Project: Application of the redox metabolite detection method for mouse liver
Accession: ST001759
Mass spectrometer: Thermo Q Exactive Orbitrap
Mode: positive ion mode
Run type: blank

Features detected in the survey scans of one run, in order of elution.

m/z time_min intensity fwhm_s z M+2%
781.708 0.12 2.1e4 11 - -
333.300 0.19 2.5e4 14 - -
126.091 0.22 2.4e4 11 - -
236.113 0.27 2.7e4 12 - -
317.149 0.27 2.5e4 11 - -
294.264 0.29 2.7e4 23 - -
107.967 0.29 2.6e4 17 - -
710.628 0.29 2.4e4 9 - -
111.117 0.37 2.6e4 9 - -
278.268 0.37 2.6e4 17 - -
252.217 0.37 2.5e4 24 - -
540.446 0.42 2.4e4 12 - -
239.128 0.42 2.3e4 15 - -
195.088 0.42 2.3e4 29 - -
185.154 0.42 2.3e4 12 - -
74.103 0.44 2.5e4 9 - -
223.063 0.47 2.7e4 18 - -
371.162 0.47 2.5e4 14 - -
893.834 0.47 2.4e4 18 - -
217.107 0.49 2.6e4 57 - -
247.226 0.49 2.5e4 14 - -
764.675 0.49 2.5e4 9 - -
274.910 0.52 2.4e4 20 - -
362.210 0.54 2.5e4 12 - -
319.284 0.54 2.4e4 6 - -
170.154 0.59 2.6e4 21 - -
293.195 0.64 2.2e4 15 - -
781.709 0.69 2.6e4 18 - -
356.222 0.69 2.5e4 9 - -
416.215 0.69 2.4e4 11 - -
340.268 0.69 2.2e4 14 - -
280.162 0.69 2.2e4 8 - -
626.534 0.72 2.5e4 20 - -
127.075 0.72 2.4e4 21 - -
522.281 0.74 2.2e4 12 - -
249.206 0.77 2.4e4 15 - -
189.148 0.79 2.6e4 32 - -
200.201 0.79 2.4e4 9 - -
143.082 0.79 2.2e4 11 - -
818.721 0.84 2.4e4 17 - -
274.910 0.87 2.2e4 11 - -
638.570 0.90 2.6e4 29 - -
130.154 0.90 2.5e4 44 - -
319.284 0.90 2.5e4 30 - -
404.236 0.92 2.6e4 41 - -
417.040 0.92 2.5e4 12 - -
759.221 0.95 2.6e4 12 - -
197.154 0.97 2.6e4 6 - -
247.226 0.97 2.6e4 21 - -
116.016 0.97 2.4e4 18 - -
164.136 0.97 2.3e4 27 - -
338.341 1.00 2.6e4 24 - -
118.065 1.00 2.5e4 20 - -
783.724 1.00 2.4e4 20 - -
195.088 1.02 2.5e4 27 - -
405.299 1.02 2.2e4 11 - -
235.154 1.05 2.2e4 17 - -
195.138 1.05 2.2e4 12 - -
793.709 1.10 2.7e4 21 - -
178.131 1.10 2.7e4 51 - -
251.070 1.10 2.1e4 20 - -
304.205 1.12 2.2e4 12 - -
196.126 1.12 2.1e4 18 - -
466.410 1.17 2.3e4 14 - -
164.107 1.20 2.5e4 8 - -
91.054 1.20 2.4e4 29 - -
130.164 1.20 2.4e4 14 - -
445.120 1.20 2.0e4 12 - -
181.122 1.27 2.2e4 12 - -
483.408 1.30 2.4e4 15 - -
74.060 1.30 2.4e4 42 - -
277.237 1.30 2.3e4 11 - -
128.071 1.30 2.1e4 15 - -
189.149 1.30 2.1e4 18 - -
238.180 1.30 2.0e4 21 - -
927.818 1.35 2.5e4 27 - -
197.154 1.37 2.4e4 18 - -
807.724 1.37 2.1e4 14 - -
432.387 1.40 2.4e4 14 - -
116.071 1.40 2.3e4 12 - -
153.127 1.40 2.2e4 26 - -
157.122 1.40 2.1e4 12 - -
640.586 1.45 2.4e4 17 - -
142.086 1.45 2.2e4 30 - -
220.177 1.47 2.5e4 36 - -
169.086 1.47 2.3e4 14 - -
118.065 1.47 2.0e4 15 - -
171.186 1.47 1.8e4 15 - -
235.180 1.50 2.5e4 32 - -
194.997 1.50 2.5e4 9 - -
177.112 1.52 2.0e4 14 - -
238.099 1.52 1.9e4 14 - -
888.798 1.57 2.6e4 15 - -
128.071 1.57 2.3e4 12 - -
663.453 1.57 1.9e4 12 - -
185.117 1.60 2.5e4 15 - -
127.112 1.60 2.4e4 36 - -
304.205 1.60 2.4e4 26 - -
249.206 1.60 2.3e4 35 - -
230.175 1.60 2.1e4 23 - -
